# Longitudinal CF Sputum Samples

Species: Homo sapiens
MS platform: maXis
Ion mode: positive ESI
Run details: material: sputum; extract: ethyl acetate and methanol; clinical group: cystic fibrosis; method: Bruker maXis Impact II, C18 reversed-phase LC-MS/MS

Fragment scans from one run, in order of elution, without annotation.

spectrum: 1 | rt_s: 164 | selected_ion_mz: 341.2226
# M/Z|Relative
83.0581|0.05
84.0815|0.08
110.0716|1.00
111.0747|0.08
120.0796|0.11
129.1016|0.10
136.0749|0.06
159.0910|0.05
183.1485|0.06
185.1295|0.19
186.1310|0.05
191.1180|0.10
215.1376|0.05
228.2029|0.06
252.1442|0.05
263.1811|0.06
269.1984|0.06
274.2134|0.09
276.1672|0.10
280.1653|0.29
315.2029|0.05
332.7076|0.10
END

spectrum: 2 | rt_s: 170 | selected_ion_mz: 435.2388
# M/Z|Relative
120.0817|0.17
129.0999|0.18
136.0745|0.18
140.0723|0.17
157.0992|0.14
173.0942|0.21
201.0820|0.20
201.1206|0.18
203.0999|0.85
211.1361|0.16
215.1387|0.26
229.1193|0.13
231.0963|1.00
235.1122|0.13
244.1647|0.35
285.1709|0.14
313.1853|0.16
325.1853|0.35
341.1821|0.18
358.2078|0.28
359.2157|0.13
396.2301|0.14
END

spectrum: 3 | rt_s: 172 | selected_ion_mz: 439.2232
# M/Z|Relative
110.0720|0.32
136.0767|0.21
143.1177|0.31
147.1093|0.14
166.0827|0.18
171.1135|0.23
203.1018|0.18
215.1384|1.00
216.1389|0.13
227.1019|0.18
229.1555|0.13
231.0916|0.13
239.1113|0.19
267.1099|0.29
331.1689|0.15
352.2000|0.16
354.1713|0.96
354.6705|0.29
356.1488|0.16
378.1386|0.18
396.1519|0.27
424.1457|0.13
END

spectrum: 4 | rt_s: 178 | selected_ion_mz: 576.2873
# M/Z|Relative
110.0713|0.11
129.1030|0.03
147.1154|0.02
187.1086|0.04
201.1228|0.03
217.0807|0.03
229.1555|0.02
234.1455|0.06
243.1326|0.03
320.1716|0.07
321.1750|0.05
348.1671|0.28
349.1692|0.10
371.1562|0.03
443.2316|0.02
471.2389|0.07
558.2948|0.03
560.2491|0.04
561.2567|0.02
567.2766|0.06
574.3626|0.03
576.2885|1.00
END

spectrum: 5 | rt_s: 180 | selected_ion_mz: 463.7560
# M/Z|Relative
86.0974|0.12
120.0812|0.18
129.1025|0.10
136.0736|0.08
166.0847|0.07
167.0786|0.07
173.1295|0.09
174.0846|0.06
184.0698|0.08
200.1405|0.06
201.1208|0.07
202.0807|0.09
207.1126|0.06
215.1384|1.00
216.1428|0.11
217.0882|0.07
230.0757|0.08
243.1330|0.11
249.1273|0.07
263.1395|0.07
316.1457|0.09
331.1349|0.06
END

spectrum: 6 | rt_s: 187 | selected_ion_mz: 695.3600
# M/Z|Relative
215.1404|0.21
226.1186|0.10
253.1154|0.17
321.1556|0.12
357.1760|0.08
373.2061|0.55
374.2085|0.08
383.2230|0.10
407.1931|0.43
408.2065|0.10
437.1839|0.09
438.2339|0.10
453.2332|0.12
481.2088|0.21
515.2361|0.08
562.2939|0.09
576.2818|0.08
582.3074|0.10
588.3032|0.12
692.3431|0.09
693.3595|0.21
695.3585|1.00
END

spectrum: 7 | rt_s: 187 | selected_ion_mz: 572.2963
# M/Z|Relative
120.0814|0.12
129.1014|0.15
197.1273|0.15
201.1222|0.11
203.1038|0.26
215.1354|0.16
228.1323|0.14
229.1178|0.12
229.1545|1.00
230.1576|0.13
240.1366|0.11
243.1337|0.23
244.0932|0.14
245.0760|0.15
328.2242|0.25
344.1437|0.21
346.1393|0.11
416.7004|0.11
456.2045|0.13
464.7198|0.12
569.3177|0.13
570.3511|0.15
END

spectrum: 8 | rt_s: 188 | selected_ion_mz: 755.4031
# M/Z|Relative
214.1190|0.18
230.1110|0.88
231.1155|0.18
314.1388|0.14
325.1542|0.20
327.2009|0.17
343.1969|0.52
385.2193|0.28
396.1844|0.18
398.1625|0.14
398.2366|0.35
413.2164|0.76
415.2744|0.13
438.2305|0.30
481.2890|0.15
498.3056|0.53
499.3112|0.13
509.2731|0.23
515.2466|0.13
526.2980|1.00
527.2952|0.32
755.4031|0.74
END

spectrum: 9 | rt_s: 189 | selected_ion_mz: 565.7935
# M/Z|Relative
86.0961|0.55
129.0998|0.77
159.0766|0.44
172.0767|0.34
215.1398|0.31
221.1277|0.34
226.1158|0.44
229.1535|0.40
231.0948|0.35
239.1158|0.37
243.1318|0.32
260.1908|0.39
286.1737|0.38
302.1254|0.29
320.1546|0.31
451.2203|0.34
452.2346|0.30
532.2728|0.30
549.2391|0.41
558.3016|0.29
562.8672|0.35
565.7905|1.00
END

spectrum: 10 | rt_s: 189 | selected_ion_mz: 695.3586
# M/Z|Relative
203.1024|0.10
215.1369|0.22
242.1500|0.11
342.1316|0.10
358.1739|0.09
373.2095|0.12
407.1938|0.13
435.1786|0.09
437.1830|0.12
481.2091|0.46
482.2147|0.12
511.2365|0.12
514.2532|0.13
515.2354|0.23
582.3383|0.09
588.8130|0.12
691.3417|0.14
692.3073|0.09
692.3568|0.11
693.3206|0.16
693.3782|0.19
695.3564|1.00
END

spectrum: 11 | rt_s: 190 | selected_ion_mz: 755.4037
# M/Z|Relative
214.1193|0.24
229.1534|0.18
230.1126|0.82
273.1538|0.14
283.1282|0.15
285.1594|0.15
314.1323|0.17
343.1982|0.35
385.2156|0.16
396.1859|0.17
398.2346|0.19
413.2109|0.43
427.2402|0.20
438.2317|0.23
481.2725|0.17
498.3062|0.37
509.2688|0.26
510.2672|0.15
515.2438|0.40
526.2963|1.00
527.3008|0.24
755.4105|0.53
END

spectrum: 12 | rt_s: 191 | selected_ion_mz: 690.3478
# M/Z|Relative
150.0569|0.09
167.0826|0.10
169.0964|0.09
185.0916|0.13
185.1259|0.21
226.1167|0.10
230.1100|0.07
233.0936|0.08
251.1028|0.14
256.1255|0.07
256.1631|0.10
268.1266|0.17
338.1393|0.08
357.1797|0.07
399.1672|0.10
417.1786|0.07
435.1882|1.00
436.1904|0.24
506.2240|0.21
507.2280|0.08
688.3876|0.07
690.3441|0.22
END

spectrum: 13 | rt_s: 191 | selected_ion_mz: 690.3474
# M/Z|Relative
136.0753|0.06
150.0570|0.06
157.0975|0.09
185.0925|0.13
185.1291|0.14
189.0854|0.08
201.1201|0.06
215.1378|0.09
233.0944|0.07
251.1036|0.12
256.1671|0.14
268.1279|0.09
286.1410|0.14
310.1748|0.06
338.1361|0.06
435.1873|1.00
436.1891|0.17
506.2236|0.21
507.2321|0.06
687.3630|0.06
688.3772|0.07
690.3406|0.18
END

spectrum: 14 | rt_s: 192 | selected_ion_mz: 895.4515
# M/Z|Relative
227.1205|0.07
229.1484|0.07
246.0885|0.08
317.1770|0.07
355.1734|0.08
368.2029|0.07
402.2248|0.10
414.2483|0.13
465.2020|0.08
495.2538|0.08
523.2943|0.09
524.2229|0.08
532.2355|0.08
653.2930|0.13
676.3439|0.09
693.3582|0.22
694.3540|0.12
746.3503|0.08
858.4492|0.08
892.4249|0.15
893.4573|0.10
895.4553|1.00
END

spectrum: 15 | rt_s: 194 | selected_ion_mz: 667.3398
# M/Z|Relative
110.0725|0.06
115.0868|0.05
129.1006|0.11
201.1237|0.09
211.1422|0.05
213.0871|0.06
229.1542|0.12
230.1129|1.00
231.1165|0.10
235.1094|0.05
242.1453|0.05
244.1651|0.05
245.0721|0.05
268.1364|0.05
279.0975|0.09
279.1317|0.06
297.1550|0.35
325.1490|0.35
343.1940|0.11
362.1841|0.05
530.2006|0.05
664.3783|0.05
END

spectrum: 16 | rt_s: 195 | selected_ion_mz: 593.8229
# M/Z|Relative
102.0564|0.22
129.1028|0.26
201.1209|0.23
215.1376|0.29
229.1187|1.00
229.1502|0.20
230.1150|0.31
241.0846|0.28
247.1306|0.49
293.1148|0.30
357.1815|0.29
397.7304|0.21
398.2307|0.20
406.2334|0.25
406.7361|0.20
462.2563|0.23
483.3279|0.38
518.2586|0.32
526.2800|0.24
535.2843|0.46
591.2828|0.21
593.8212|0.62
END

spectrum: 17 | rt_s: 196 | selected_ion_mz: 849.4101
# M/Z|Relative
229.1209|0.02
229.1560|0.03
230.1078|0.02
314.1321|0.02
348.1641|0.08
349.1657|0.02
371.1583|0.02
475.2412|0.02
484.2283|0.03
485.2594|0.02
502.2481|0.18
503.2502|0.04
504.2444|0.02
560.2379|0.06
561.2529|0.02
639.3049|0.03
643.3070|0.02
661.2867|0.03
718.3113|0.02
807.9949|0.05
831.3989|0.04
849.4096|1.00
END

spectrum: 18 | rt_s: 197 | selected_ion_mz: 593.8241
# M/Z|Relative
129.1025|0.54
183.1137|0.33
187.1081|0.54
191.1012|0.30
215.1358|0.31
229.1176|0.81
229.1528|0.28
230.1189|0.56
247.1290|0.63
258.1378|0.29
263.1369|0.31
357.1772|0.31
375.1849|0.31
384.2159|0.29
461.7598|0.32
462.2466|0.27
483.3254|0.36
526.7910|0.33
535.2832|0.74
535.7914|0.39
591.2881|0.28
593.8304|1.00
END

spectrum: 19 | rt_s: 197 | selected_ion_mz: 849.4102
# M/Z|Relative
110.0712|0.02
201.1212|0.03
215.1453|0.03
229.1157|0.03
230.1182|0.03
243.1377|0.02
314.1313|0.03
348.1642|0.11
485.2453|0.03
502.2509|0.17
503.2577|0.10
532.2562|0.02
560.2522|0.06
621.2878|0.02
639.2659|0.03
639.3086|0.03
643.2830|0.03
661.2988|0.04
718.3137|0.06
807.9881|0.04
847.4438|0.04
849.4127|1.00
END

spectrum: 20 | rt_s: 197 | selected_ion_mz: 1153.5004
# M/Z|Relative
301.1920|0.02
498.2967|0.03
600.3798|0.02
621.3730|0.02
644.2919|0.03
732.3241|0.03
803.3924|0.03
804.3829|0.03
837.1149|0.02
850.4047|0.03
860.3539|0.04
861.3630|0.02
929.5339|0.02
941.3342|0.03
942.3367|0.03
988.4432|0.03
989.4205|0.03
990.4290|0.03
1014.5692|0.02
1118.5093|0.02
1136.4954|0.03
1153.5010|1.00
END

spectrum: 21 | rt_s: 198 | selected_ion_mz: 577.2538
# M/Z|Relative
101.0709|0.37
120.0813|0.89
129.1058|0.36
136.0751|0.60
166.0849|0.73
185.1639|1.00
187.0708|0.38
187.1083|0.36
187.1427|0.46
201.1229|0.62
203.1027|0.42
213.1624|0.71
215.1376|0.37
217.0788|0.37
229.1180|0.65
240.0955|0.33
276.1329|0.40
277.1172|0.68
294.1402|0.31
301.0717|0.64
388.1522|0.39
432.1352|0.34
END

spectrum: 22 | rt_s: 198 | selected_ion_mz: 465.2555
# M/Z|Relative
86.0959|0.65
110.0700|0.52
120.0818|0.63
129.1030|0.51
136.0738|0.75
159.0900|0.34
166.0841|0.51
200.0995|0.39
201.0833|0.38
201.1210|0.66
202.0824|0.47
207.1127|0.39
215.1383|1.00
227.0987|0.28
229.1550|0.32
231.1041|0.30
243.1313|0.54
263.1412|0.45
265.1532|0.42
277.1140|0.29
279.1345|0.33
357.1777|0.31
END

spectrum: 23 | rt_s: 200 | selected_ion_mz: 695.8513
# M/Z|Relative
136.0789|0.11
216.0995|0.17
244.0917|0.55
271.1749|0.14
352.1931|0.13
357.1787|0.53
358.1835|0.11
497.2343|0.15
514.2619|0.22
564.2412|0.14
567.2699|0.11
574.3073|0.20
596.3102|0.20
613.3379|0.28
663.3132|0.13
667.3434|0.11
674.3496|0.27
674.8497|0.16
675.3548|0.14
684.3677|0.18
693.3832|0.12
695.8500|1.00
END

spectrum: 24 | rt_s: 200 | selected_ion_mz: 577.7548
# M/Z|Relative
101.0708|0.33
102.0563|0.36
120.0797|0.72
166.0851|0.96
185.1660|1.00
187.1078|0.30
187.1441|0.59
189.0886|0.31
201.1248|0.32
203.1000|0.44
213.1606|0.73
215.1393|0.77
217.0819|0.39
229.1178|0.40
229.1547|0.35
263.1391|0.35
277.1177|0.80
286.1391|0.37
294.1462|0.38
432.1326|0.50
484.2199|0.44
575.3164|0.34
END

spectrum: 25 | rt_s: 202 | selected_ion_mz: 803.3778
# M/Z|Relative
185.0937|0.15
242.1102|0.12
245.0778|0.14
311.1358|0.24
327.1975|0.13
355.1975|0.20
389.1277|0.15
415.2527|0.78
424.2159|0.27
472.2753|0.40
555.2000|0.25
559.3063|0.23
573.2105|0.30
640.2922|0.15
650.2786|0.35
651.2831|0.13
658.3128|0.13
668.2847|0.94
669.2902|0.31
686.2988|0.70
687.2966|0.13
803.3788|1.00
END

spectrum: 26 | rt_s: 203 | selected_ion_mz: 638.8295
# M/Z|Relative
129.1032|0.39
187.1073|0.37
197.1243|0.38
215.1422|0.65
225.1217|0.40
229.1549|0.42
243.1309|0.39
260.1082|0.34
373.1861|0.45
382.2070|0.98
383.1947|0.46
400.2166|0.82
413.2130|0.39
414.2292|0.78
481.2781|0.61
518.2615|0.46
526.2970|1.00
564.2479|0.40
617.3262|0.38
636.2892|0.48
636.3506|0.42
637.3166|0.45
END

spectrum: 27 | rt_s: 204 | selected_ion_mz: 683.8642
# M/Z|Relative
217.0839|0.15
229.1513|0.44
230.1146|0.15
254.1463|0.16
277.1274|0.16
279.1325|0.09
286.1778|0.14
369.1867|0.10
450.2346|0.10
457.1681|0.10
467.2565|0.36
470.2975|0.45
471.2948|0.21
472.2292|0.11
483.2156|0.11
555.1940|0.10
674.3778|0.18
680.8328|0.15
681.3406|0.14
681.3888|0.20
682.3233|0.23
683.8627|1.00
END

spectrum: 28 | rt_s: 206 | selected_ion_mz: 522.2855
# M/Z|Relative
120.0801|0.69
129.1027|0.56
136.0741|1.00
157.1348|0.47
166.0853|0.55
171.1141|0.39
182.0817|0.34
201.1238|0.43
203.0964|0.73
215.1391|0.45
219.1328|0.40
229.1188|0.39
229.1561|0.85
243.1351|0.64
260.1051|0.83
277.1199|0.43
279.1715|0.50
345.1983|0.57
350.1717|0.38
398.7287|0.44
440.2488|0.57
522.2919|0.51
END

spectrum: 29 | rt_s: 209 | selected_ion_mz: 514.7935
# M/Z|Relative
110.0698|0.07
120.0785|0.06
136.0766|0.07
155.0801|0.06
173.1287|0.09
186.1236|0.06
201.1208|0.13
215.1368|0.32
229.1179|0.07
229.1531|0.07
243.1319|0.19
263.1400|0.06
285.1490|0.06
286.1391|0.05
286.1757|0.14
399.2315|0.07
458.2558|0.13
458.7497|0.10
506.2737|0.06
512.2666|0.07
512.3297|0.07
514.7924|1.00
END

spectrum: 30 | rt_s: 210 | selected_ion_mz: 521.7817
# M/Z|Relative
86.0974|0.30
102.0532|0.24
120.0813|0.52
129.1044|0.23
136.0747|1.00
143.1165|0.47
157.1319|0.43
171.1121|0.27
203.0852|0.34
215.1384|0.46
229.1536|0.57
242.1507|0.29
243.1330|0.41
260.1071|0.55
263.1376|0.24
279.1686|0.24
331.1887|0.27
345.1955|0.45
373.1909|0.34
398.7181|0.28
440.2478|0.30
521.7789|0.61
END

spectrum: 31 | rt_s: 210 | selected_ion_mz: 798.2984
# M/Z|Relative
150.0603|0.24
235.1071|1.00
240.0934|0.23
258.1090|0.61
261.0879|0.19
263.1019|0.40
300.1701|0.23
369.1413|0.22
382.2032|0.20
387.1489|0.51
389.1455|0.30
392.1434|0.48
399.2242|0.50
407.1587|0.29
409.1722|0.51
452.2517|0.22
520.2018|0.35
536.2036|0.25
641.3391|0.25
649.2472|0.62
650.2480|0.43
795.4463|0.21
END

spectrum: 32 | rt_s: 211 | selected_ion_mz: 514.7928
# M/Z|Relative
86.0974|0.14
102.0557|0.11
120.0812|0.08
185.1272|0.10
185.1655|0.10
186.1226|0.12
201.1218|0.10
214.1177|0.11
215.1385|0.82
216.1403|0.08
217.1319|0.09
229.1196|0.09
243.1334|0.35
286.1370|0.10
312.1856|0.08
357.1751|0.15
457.1944|0.10
458.2465|0.21
458.7562|0.14
460.2480|0.12
512.3173|0.17
514.7928|1.00
END

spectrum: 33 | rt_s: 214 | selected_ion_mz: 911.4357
# M/Z|Relative
201.1196|0.07
229.1566|0.11
258.1406|0.43
293.1161|0.14
371.2295|0.26
406.1932|0.07
421.2070|0.08
422.1479|0.10
506.2945|0.15
534.2898|0.35
535.2958|0.09
541.2097|0.37
542.2216|0.10
550.2584|0.09
635.3376|0.11
663.3369|0.33
664.3494|0.14
792.3756|0.30
793.3734|0.15
893.4506|0.10
908.4439|0.11
911.4328|1.00
END

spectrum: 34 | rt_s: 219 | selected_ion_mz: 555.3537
# M/Z|Relative
86.0971|0.08
129.1013|0.11
130.0851|0.07
147.1121|0.15
200.1396|0.05
215.1384|0.06
218.1496|0.17
227.1750|0.05
229.1530|0.19
230.1498|0.05
258.1427|0.24
259.1457|0.06
277.1237|0.05
284.1210|0.07
295.1645|0.08
297.1537|0.17
325.1495|0.18
331.2340|0.06
371.2263|0.10
496.3612|0.15
497.3662|0.05
555.3541|1.00
END

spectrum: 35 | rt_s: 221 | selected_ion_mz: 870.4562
# M/Z|Relative
213.0841|0.11
270.1068|0.05
398.1653|0.39
399.1659|0.10
469.2419|0.07
497.2327|0.21
498.2346|0.07
511.2471|0.06
611.3070|0.08
612.2993|0.07
622.2811|0.14
623.2789|0.07
628.3277|1.00
629.3357|0.38
630.3292|0.06
640.2955|0.28
641.2997|0.08
721.3493|0.16
739.3616|0.33
740.3661|0.12
852.4377|0.09
870.4573|0.68
END

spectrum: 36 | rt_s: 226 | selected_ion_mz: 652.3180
# M/Z|Relative
86.0955|0.24
145.0593|0.42
202.0813|0.40
215.1373|0.27
229.1546|0.33
243.1336|0.26
257.1238|0.23
285.1201|0.29
303.1291|0.51
368.1521|0.28
386.1679|0.27
629.3314|1.00
629.8340|0.63
630.3333|0.31
640.3140|0.23
640.6486|0.24
646.3179|0.24
646.6461|0.46
646.9897|0.24
649.3684|0.21
650.3419|0.24
652.3177|0.79
END

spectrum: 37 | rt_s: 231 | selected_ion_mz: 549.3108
# M/Z|Relative
86.0977|0.57
120.0814|0.30
136.0762|0.61
143.1125|0.34
147.1116|0.35
159.0948|0.30
166.0846|0.37
171.1111|0.34
201.1228|0.95
215.1363|0.72
226.1154|0.31
229.1535|0.50
243.1340|0.34
263.1382|0.84
285.1554|0.62
286.1379|0.33
294.1823|0.35
300.1711|0.30
355.2652|0.34
483.7646|0.34
546.3063|1.00
547.3042|0.50
END

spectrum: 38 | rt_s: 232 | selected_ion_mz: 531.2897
# M/Z|Relative
86.0970|0.05
120.0807|0.13
129.1034|0.06
143.1149|0.04
173.1256|0.07
187.1439|0.08
201.1258|0.08
205.0959|0.06
213.1610|0.04
215.1384|1.00
216.1420|0.15
217.0779|0.11
217.1385|0.04
229.1523|0.07
263.1397|0.04
284.1938|0.05
295.1748|0.06
318.1836|0.06
362.2051|0.15
363.2063|0.05
402.2180|0.04
531.2867|0.06
END

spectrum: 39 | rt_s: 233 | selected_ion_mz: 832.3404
# M/Z|Relative
226.1175|0.02
229.1533|1.00
230.1563|0.13
231.1644|0.04
408.1803|0.03
454.1921|0.02
542.2371|0.03
583.2374|0.03
639.1927|0.04
644.3007|0.02
698.2583|0.03
699.2516|0.03
738.2694|0.02
797.3273|0.03
798.3228|0.03
816.3689|0.03
828.4661|0.02
829.4450|0.06
829.5483|0.02
829.9142|0.02
830.4493|0.08
END

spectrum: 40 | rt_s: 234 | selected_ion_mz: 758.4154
# M/Z|Relative
86.0949|0.14
185.1649|0.29
187.1070|1.00
202.0844|0.11
215.1372|0.18
229.1144|0.11
229.1548|0.13
263.1408|0.16
288.1526|0.31
320.1386|0.10
501.2350|0.14
508.7695|0.12
528.2429|0.12
576.2880|0.11
665.8851|0.10
700.3536|0.10
755.4207|0.25
755.8637|0.13
755.8881|0.17
755.9308|0.13
756.4217|0.25
756.8669|0.15
END

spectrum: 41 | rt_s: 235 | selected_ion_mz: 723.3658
# M/Z|Relative
185.1638|1.00
186.1681|0.14
213.1580|0.91
214.1683|0.17
229.1537|0.40
247.1446|0.12
300.1896|0.15
474.2632|0.12
476.2148|0.11
489.2666|0.13
629.8333|0.17
652.6517|0.13
672.4338|0.15
710.8753|0.15
711.3686|0.13
717.0320|0.13
717.3561|0.24
717.6933|0.11
720.3876|0.34
721.3427|0.12
721.3994|0.25
723.3646|0.61
END

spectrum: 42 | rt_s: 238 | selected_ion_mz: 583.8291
# M/Z|Relative
86.0948|0.45
183.0749|0.32
189.1228|1.00
200.1034|0.55
212.1006|0.28
215.1363|0.23
229.1545|0.71
242.1499|0.31
299.1691|0.31
317.1816|0.24
325.1823|0.37
413.2144|0.66
426.2505|0.32
438.2335|0.28
453.2418|0.68
481.2661|0.32
498.2946|0.27
509.2702|0.24
524.2780|0.38
525.2860|0.30
526.2973|0.98
581.3303|0.26
END

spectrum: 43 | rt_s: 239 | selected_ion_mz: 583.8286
# M/Z|Relative
101.0714|0.21
129.1013|0.18
183.0768|0.13
189.1227|0.35
200.1040|0.26
200.1369|0.15
201.0881|0.14
212.1007|0.15
228.1333|0.14
229.1535|1.00
240.0975|0.16
242.1502|0.15
296.1483|0.15
324.1426|0.19
325.1830|0.24
342.2161|0.19
413.2141|0.18
453.2458|0.34
498.3070|0.23
526.2962|0.31
581.3312|0.30
582.0028|0.15
END

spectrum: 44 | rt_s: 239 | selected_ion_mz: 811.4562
# M/Z|Relative
120.0822|0.10
136.0739|0.11
155.0802|0.11
159.0891|0.07
201.1215|0.10
229.1517|0.20
243.1358|0.10
252.1259|0.10
300.1676|0.09
323.2101|0.15
351.2047|0.16
438.2347|0.13
504.2426|0.08
531.2549|0.08
567.2803|0.18
568.2802|0.09
662.3452|0.18
680.3599|0.43
681.3594|0.07
682.3737|0.09
793.4464|0.09
811.4593|1.00
END

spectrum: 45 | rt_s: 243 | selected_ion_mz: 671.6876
# M/Z|Relative
120.0813|0.05
136.0738|0.06
159.0903|0.06
212.1361|0.05
226.1156|0.03
227.1013|0.04
263.1370|1.00
264.1392|0.11
279.0965|0.08
318.1332|0.03
323.1680|0.14
340.1828|0.05
394.1924|0.04
431.2166|0.05
457.2632|0.21
507.2169|0.04
544.2958|0.04
552.3345|0.03
585.2977|0.13
669.0876|0.04
669.3044|0.05
669.4128|0.05
END

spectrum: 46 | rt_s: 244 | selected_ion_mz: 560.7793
# M/Z|Relative
132.1018|0.18
136.0771|0.21
159.0897|0.14
201.1232|0.20
215.1366|0.17
223.1062|0.84
229.1529|0.14
231.1698|0.32
242.1499|0.22
245.1862|0.17
251.1014|0.87
263.1399|0.20
287.1361|0.32
299.1700|0.14
316.1491|0.32
380.1435|1.00
381.1429|0.24
398.1655|0.71
399.1654|0.16
493.2310|0.33
497.2335|0.32
511.2594|0.14
END

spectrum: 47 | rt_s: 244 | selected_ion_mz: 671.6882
# M/Z|Relative
120.0799|0.07
136.0744|0.04
159.0911|0.05
166.0836|0.04
212.1360|0.05
215.1395|0.04
243.1364|0.03
263.1380|1.00
264.1407|0.16
279.0968|0.05
300.1188|0.05
318.1292|0.14
323.1706|0.10
344.1812|0.04
431.2127|0.20
457.2625|0.10
458.2655|0.04
507.2090|0.04
516.3020|0.05
526.2877|0.04
544.2985|0.20
585.3011|0.11
END

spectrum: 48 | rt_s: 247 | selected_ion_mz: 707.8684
# M/Z|Relative
231.1692|0.42
280.1644|0.20
284.1957|0.36
295.1674|0.24
385.2436|0.22
406.1975|0.22
413.2362|0.85
415.2560|1.00
416.2551|0.21
424.2070|0.25
430.1537|0.23
537.2931|0.29
548.3024|0.22
562.3203|0.34
576.2990|0.64
577.3095|0.23
583.7797|0.43
584.2837|0.30
640.3214|0.46
640.8233|0.31
649.3256|0.19
707.8658|0.76
END

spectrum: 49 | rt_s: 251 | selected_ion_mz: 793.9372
# M/Z|Relative
289.1881|0.06
302.1423|0.08
303.1422|0.07
416.2207|0.10
417.2226|0.14
418.2344|0.06
519.2552|0.07
528.3013|0.09
529.3013|0.09
530.3066|0.08
564.2880|0.09
565.2827|0.07
631.2372|0.09
659.3499|0.07
660.3410|0.08
677.8772|0.08
727.8889|0.07
789.4510|0.07
790.4483|0.61
791.3597|0.08
791.4357|0.16
793.9437|1.00
END

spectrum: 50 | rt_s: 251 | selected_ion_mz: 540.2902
# M/Z|Relative
86.0970|0.08
120.0808|0.16
129.1014|0.04
130.0636|0.04
136.0730|0.06
159.0936|0.04
166.0869|0.09
173.1279|0.39
201.1233|0.15
215.1383|0.04
229.1542|0.20
230.0747|0.05
243.1384|0.05
249.1236|0.17
250.1245|0.07
263.1375|1.00
264.1408|0.09
277.1173|0.06
288.1621|0.04
410.2039|0.04
438.2339|0.05
531.2819|0.05
END

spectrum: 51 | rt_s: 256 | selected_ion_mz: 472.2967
# M/Z|Relative
84.0797|0.18
86.0965|0.36
110.0722|0.31
120.0832|0.37
129.1008|0.55
132.1012|0.36
136.0777|1.00
147.1146|0.22
155.0820|0.32
169.1341|0.31
225.0972|0.23
229.1583|0.23
235.1210|0.30
243.1125|0.43
251.1070|0.20
253.1635|0.34
268.1369|0.18
270.1959|0.29
278.1545|0.24
296.2016|0.23
368.1896|0.20
384.2062|0.19
END

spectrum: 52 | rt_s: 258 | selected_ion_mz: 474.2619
# M/Z|Relative
120.0833|0.28
130.0836|0.27
132.0996|0.24
136.0758|1.00
147.1078|0.31
160.0960|0.28
199.1810|0.39
215.1191|0.37
227.1716|0.29
236.1182|0.27
243.1385|0.26
250.1609|0.45
253.1659|0.50
254.1653|0.25
260.1400|0.23
270.1925|0.53
277.1513|0.41
278.1546|0.65
299.2117|0.22
391.2311|0.24
426.3125|0.30
468.1881|0.25
END

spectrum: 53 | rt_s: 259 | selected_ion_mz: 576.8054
# M/Z|Relative
120.0818|0.64
157.1384|0.13
173.1248|0.11
201.1230|0.18
219.1498|1.00
220.1533|0.19
230.0790|0.17
230.1196|0.13
245.1297|0.14
247.1437|0.34
248.1451|0.14
263.1381|0.16
300.1544|0.15
361.1917|0.16
362.2038|0.40
363.2069|0.17
413.2381|0.13
476.2164|0.17
564.3149|0.45
565.3369|0.21
574.2981|0.12
575.2359|0.17
END

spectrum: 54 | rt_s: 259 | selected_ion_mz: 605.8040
# M/Z|Relative
120.0823|1.00
121.0845|0.17
166.0866|0.66
199.1834|0.10
201.1201|0.10
227.1023|0.18
229.1188|0.17
229.1525|0.13
230.1126|0.13
249.1236|0.20
263.1352|0.10
313.1532|0.30
328.1699|0.09
345.1409|0.15
428.2853|0.21
446.1882|0.13
458.2402|0.09
487.2184|0.10
539.2450|0.12
571.3096|0.15
591.3525|0.16
600.2966|0.12
END

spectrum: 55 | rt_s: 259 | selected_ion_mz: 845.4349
# M/Z|Relative
120.0793|0.12
129.1037|0.15
229.1576|0.20
242.1539|0.12
415.2543|0.36
449.2208|0.12
472.2609|0.14
654.8796|0.16
697.0523|0.12
750.8702|0.22
751.8864|0.13
757.3759|0.12
836.8608|0.12
841.9288|0.12
842.4602|0.16
842.9180|0.27
843.1198|0.67
843.3737|1.00
843.4895|0.17
843.6276|0.64
843.8809|0.93
845.4354|0.76
END

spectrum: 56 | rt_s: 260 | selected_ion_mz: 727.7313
# M/Z|Relative
120.0802|0.05
187.1434|1.00
188.1444|0.14
201.1239|0.05
215.1380|0.86
216.1404|0.11
229.1137|0.06
330.1622|0.24
331.1665|0.07
349.1430|0.07
377.1489|0.09
387.1870|0.05
490.2216|0.07
563.2642|0.05
573.2646|0.12
591.2800|0.07
695.3752|0.05
704.3584|0.09
721.7264|0.07
724.3970|0.05
725.3672|0.07
727.7299|0.51
END

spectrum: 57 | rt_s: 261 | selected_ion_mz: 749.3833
# M/Z|Relative
120.0815|0.16
185.0953|0.22
229.1164|0.14
229.1558|0.24
245.1487|0.09
263.1370|0.20
348.1509|0.16
501.2396|0.10
502.2413|0.11
545.2818|0.09
562.8092|0.09
586.3386|0.09
614.3245|0.16
615.3355|0.15
633.6622|0.09
687.6841|0.10
688.6918|0.09
702.3218|0.10
745.4238|1.00
746.4240|0.70
746.8699|0.09
747.4183|0.27
END

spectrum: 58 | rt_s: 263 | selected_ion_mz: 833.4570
# M/Z|Relative
215.1399|0.38
229.1528|0.19
558.3217|0.18
558.8036|0.14
584.8188|0.42
585.3288|0.27
585.8331|0.14
614.3413|0.25
614.8359|0.21
615.3614|0.26
635.3492|0.13
635.8554|0.14
665.3660|0.37
665.8659|0.47
714.3881|0.17
714.8797|0.15
800.4315|0.26
829.4247|0.20
831.3510|0.13
831.4354|1.00
831.9302|0.74
833.4516|0.21
END

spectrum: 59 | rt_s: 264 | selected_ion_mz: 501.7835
# M/Z|Relative
86.0986|0.49
132.1018|0.24
159.0923|1.00
159.1112|0.74
187.0776|0.13
187.1049|0.23
188.1095|0.16
203.1398|0.66
204.1394|0.14
269.1620|0.16
272.1699|0.31
287.1705|0.13
297.1523|0.27
300.1671|0.34
315.1678|0.44
373.1837|0.96
374.1895|0.20
400.2449|0.15
410.2430|0.22
428.2408|0.14
483.2345|0.20
486.2698|0.23
END

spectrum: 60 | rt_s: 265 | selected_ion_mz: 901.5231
# M/Z|Relative
215.1413|0.06
243.1356|0.06
261.1429|0.09
268.1712|0.07
314.1736|0.06
387.2160|0.06
397.2085|0.06
415.2196|0.40
500.3041|0.11
510.2909|0.16
528.3018|0.70
529.3026|0.19
613.3898|0.06
623.3702|0.08
641.3870|0.34
642.3895|0.10
657.3449|0.18
752.4139|0.09
770.4324|0.41
771.4281|0.10
883.5073|0.07
901.5237|1.00
END

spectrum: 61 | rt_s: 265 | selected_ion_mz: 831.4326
# M/Z|Relative
215.1408|0.09
229.1517|0.03
249.1238|0.03
263.1408|0.03
486.2605|0.03
489.2396|0.04
521.2595|0.06
583.2873|0.06
583.3192|0.04
600.3171|0.20
601.3223|0.09
665.3644|0.05
714.3599|0.03
729.3817|0.03
824.4522|0.04
824.5292|0.03
827.1105|0.03
827.4414|0.04
828.4435|0.09
828.9821|0.03
829.4502|0.07
831.4338|1.00
END

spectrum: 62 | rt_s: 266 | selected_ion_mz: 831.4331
# M/Z|Relative
229.1559|0.14
316.1513|0.07
318.1397|0.09
323.1781|0.09
473.2500|0.07
583.2823|0.11
584.2867|0.08
600.3168|0.11
601.3015|0.14
697.3023|0.07
702.3762|0.06
714.4121|0.07
714.8911|0.06
715.3427|0.07
729.3943|0.11
761.3869|0.07
828.3947|0.10
828.4301|0.11
828.4766|0.10
828.6991|0.06
829.4544|0.11
831.4299|1.00
END

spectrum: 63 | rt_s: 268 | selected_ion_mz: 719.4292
# M/Z|Relative
229.1527|0.17
243.1397|0.19
245.1373|0.17
246.0914|0.13
356.2137|0.15
358.2161|0.55
359.1721|0.42
359.2189|0.26
360.2084|0.16
440.2855|0.14
443.3006|0.24
471.3029|0.24
472.2625|0.54
473.2944|0.16
487.2574|0.15
543.3252|0.20
571.3295|0.63
572.3398|0.22
600.3447|0.35
717.4152|1.00
717.7444|0.73
719.4224|0.27
END
